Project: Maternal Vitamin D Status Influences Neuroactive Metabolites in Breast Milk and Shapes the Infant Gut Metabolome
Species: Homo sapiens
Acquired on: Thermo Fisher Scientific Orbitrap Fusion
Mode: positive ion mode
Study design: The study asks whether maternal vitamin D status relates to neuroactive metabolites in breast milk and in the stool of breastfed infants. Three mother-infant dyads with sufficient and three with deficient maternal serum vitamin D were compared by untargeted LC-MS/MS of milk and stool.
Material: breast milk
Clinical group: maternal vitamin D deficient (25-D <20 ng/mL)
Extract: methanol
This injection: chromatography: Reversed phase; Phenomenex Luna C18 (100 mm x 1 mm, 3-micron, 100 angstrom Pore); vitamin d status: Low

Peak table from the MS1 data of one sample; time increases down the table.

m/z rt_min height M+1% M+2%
139.9879 31.28 6.6e4 - -
111.0203 31.29 7.5e4 - -
565.4435 31.29 2.0e4 - -
139.9879 31.34 6.7e4 - -
129.0546 31.34 2.5e4 - -
146.9803 31.35 8.5e4 - -
111.0203 31.37 8.1e4 - -
129.0546 31.37 2.5e4 - -
112.0180 31.37 3.4e4 - -
500.4215 31.41 1.5e4 - -
428.3549 31.41 1.3e4 - -
524.3740 31.43 1.2e4 - -
434.3009 31.43 1.3e4 - -
371.3008 31.44 1.7e4 - -
146.9803 31.45 8.0e4 - -
137.0249 31.45 2.2e4 - -
129.0546 31.46 2.8e4 - -
146.9803 31.51 8.5e4 - -
160.0969 31.51 1.8e4 - -
371.3009 31.56 1.6e4 - -
146.9803 31.57 8.3e4 - -
393.2095 31.60 3.5e4 - -
522.5969 31.60 2.5e4 - -
112.0180 31.62 3.6e4 - -
129.0546 31.64 3.1e4 - -
111.0203 31.66 8.4e4 - -
146.9803 31.66 8.3e4 - -
327.7033 31.67 3.1e4 41 -
223.9884 31.67 1.2e4 - -
481.2616 31.68 1.6e4 - -
616.4671 31.68 1.3e4 - -
433.2983 31.69 9.7e4 - -
139.9879 31.69 8.3e4 - -
550.6281 31.69 4.8e4 45 11
543.4077 31.69 3.8e4 39 -
547.4388 31.69 3.5e4 31 -
545.4232 31.69 2.9e4 - -
639.5552 31.69 2.3e4 - -
618.4825 31.69 2.1e4 14 -
641.5707 31.69 2.0e4 39 -
165.9910 31.69 1.8e4 - -
577.3949 31.69 1.8e4 48 -
531.4075 31.69 1.7e4 - -
605.4259 31.69 1.7e4 - -
561.4179 31.69 1.4e4 41 -
573.4542 31.69 1.3e4 33 -
149.0233 31.69 1.3e4 - -
405.3214 31.69 1.3e4 - -
609.4692 31.69 1.3e4 - -
471.3683 31.69 1.2e4 - -
223.0637 31.75 2.4e4 - -
132.1019 31.75 2.4e4 - -
158.1540 31.75 2.2e4 - -
174.0761 31.75 1.8e4 - -
459.3856 31.75 1.7e4 - -
328.7011 31.75 1.3e4 - -
365.1572 31.75 1.2e4 - -
306.1604 31.75 1.2e4 - -
146.9803 31.76 8.6e4 - -
643.5866 31.76 5.5e4 48 -
427.3612 31.76 4.9e4 - -
485.3838 31.76 4.7e4 24 -
604.4854 31.76 4.0e4 - -
617.4803 31.76 3.7e4 - -
615.4645 31.76 3.5e4 - -
339.3451 31.76 2.6e4 - -
195.0877 31.76 2.4e4 - -
171.1492 31.76 2.3e4 - -
453.3937 31.76 2.0e4 - -
641.4779 31.76 1.9e4 38 -
503.4308 31.76 1.8e4 - -
434.3011 31.76 1.7e4 - -
601.4434 31.76 1.7e4 38 -
473.3839 31.76 1.6e4 - -
344.2279 31.76 1.6e4 - -
138.0174 31.76 1.4e4 - -
533.3868 31.76 1.4e4 43 -
403.3422 31.76 1.3e4 - -
331.2091 31.76 1.3e4 - -
182.0093 31.76 1.2e4 - -
191.1642 31.76 1.2e4 - -
288.2897 31.76 1.1e4 - -
111.0203 31.80 9.0e4 - -
146.9803 31.81 8.2e4 - -
307.1900 31.81 7.7e4 38 -
114.0914 31.81 3.8e4 - -
170.0965 31.81 1.4e4 - -
595.4052 31.81 1.3e4 - -
524.3740 31.81 1.2e4 - -
137.0249 31.82 1.9e4 - -
147.9311 31.83 4.3e4 - -
111.0204 31.83 9.7e4 - -
371.3008 31.83 1.8e4 - -
160.0969 31.87 1.9e4 - -
147.0652 31.92 2.6e4 - -
547.4389 31.92 2.0e4 - -
132.1019 31.92 1.7e4 - -
500.4217 31.92 1.3e4 - -
445.1200 31.92 1.2e4 - -
371.3007 31.93 1.8e4 - -
500.4123 31.93 1.7e4 - -
585.4483 31.93 1.5e4 39 -
434.3010 31.93 1.6e4 - -
129.0546 31.99 2.4e4 - -
111.0204 32.00 8.1e4 - -
141.9833 32.05 3.1e4 - -
223.0637 32.06 2.3e4 - -
644.5894 32.06 2.2e4 - -
523.8726 32.06 1.9e4 - -
500.4122 32.06 1.7e4 - -
340.3574 32.06 1.6e4 - -
533.3867 32.06 1.6e4 - -
111.0203 32.09 8.8e4 - -
307.6914 32.14 2.4e4 - -
371.3009 32.14 1.7e4 - -
146.9803 32.15 8.9e4 - -
111.0203 32.16 8.7e4 - -
523.8727 32.16 1.5e4 - -
111.0202 32.17 7.4e4 - -
147.9311 32.17 4.5e4 - -
129.0546 32.17 2.8e4 - -
328.7011 32.17 1.1e4 - -
603.4822 32.17 6.9e4 - -
550.6281 32.17 3.7e4 - -
173.0784 32.17 3.4e4 - -
615.4647 32.17 3.0e4 46 -
130.1591 32.17 2.0e4 - -
371.2971 32.17 1.4e4 - -
544.4101 32.17 1.2e4 - -
163.1329 32.17 1.2e4 - -
485.3838 32.18 3.7e4 - -
478.3994 32.18 3.0e4 - -
641.5708 32.18 1.1e4 48 -
641.4780 32.19 1.7e4 - -
111.0204 32.21 6.7e4 - -
603.4918 32.27 4.0e4 - -
604.4860 32.27 2.7e4 - -
129.0546 32.27 2.5e4 - -
453.3937 32.27 1.6e4 - -
585.4483 32.27 1.6e4 41 -
551.6318 32.27 1.4e4 - -
434.3009 32.27 1.3e4 - -
577.3949 32.28 1.3e4 46 -
146.9803 32.31 7.3e4 - -
111.0203 32.34 7.9e4 - -
307.6915 32.34 2.2e4 - -
366.3731 32.36 1.3e4 - -
499.4183 32.39 9.1e4 - -
111.0203 32.44 7.0e4 - -
547.4389 32.47 1.4e4 - -
146.9803 32.47 9.0e4 - -
112.0180 32.47 4.0e4 - -
130.1591 32.49 1.8e4 - -
223.0637 32.49 2.0e4 - -
138.0174 32.49 1.3e4 - -
500.4123 32.55 1.4e4 - -
503.4306 32.55 1.2e4 22 -
507.4019 32.60 1.7e4 - -
365.1572 32.60 1.5e4 - -
434.3008 32.60 1.3e4 - -
111.0203 32.63 7.9e4 - -
371.3008 32.63 2.0e4 - -
434.3011 32.63 1.7e4 - -
129.0546 32.66 1.3e4 - -
111.0203 32.68 7.9e4 - -
146.9803 32.69 8.2e4 8 -
121.9662 32.69 2.5e4 - -
499.4183 32.70 6.8e4 - -
485.3838 32.70 3.0e4 32 -
129.0547 32.70 2.3e4 - -
500.4121 32.70 1.5e4 36 -
523.8727 32.70 1.3e4 89 -
533.3870 32.70 1.1e4 36 -
458.3918 32.71 5.3e4 18 -
643.5867 32.71 4.5e4 42 -
615.4647 32.71 3.4e4 39 -
550.6282 32.71 2.9e4 - -
617.4804 32.71 2.8e4 - -
339.3451 32.71 2.2e4 - -
641.4780 32.71 2.1e4 40 -
371.3009 32.71 2.0e4 - -
507.4018 32.71 1.8e4 - -
639.5555 32.71 1.7e4 - -
545.4234 32.71 1.6e4 - -
605.4263 32.71 1.5e4 34 -
473.3839 32.71 1.3e4 - -
641.5710 32.71 1.2e4 34 -
547.4390 32.73 2.0e4 - -
618.4830 32.76 1.5e4 - -
371.3008 32.79 1.7e4 - -
500.4215 32.79 1.6e4 - -
111.0203 32.80 8.3e4 - -
114.0914 32.80 3.4e4 - -
121.9662 32.80 2.6e4 - -
478.3994 32.80 2.2e4 - -
156.9907 32.80 1.7e4 - -
434.3008 32.80 1.2e4 - -
162.0761 32.81 5.7e4 - -
195.1227 32.81 2.8e4 - -
111.5220 32.81 1.1e4 - -
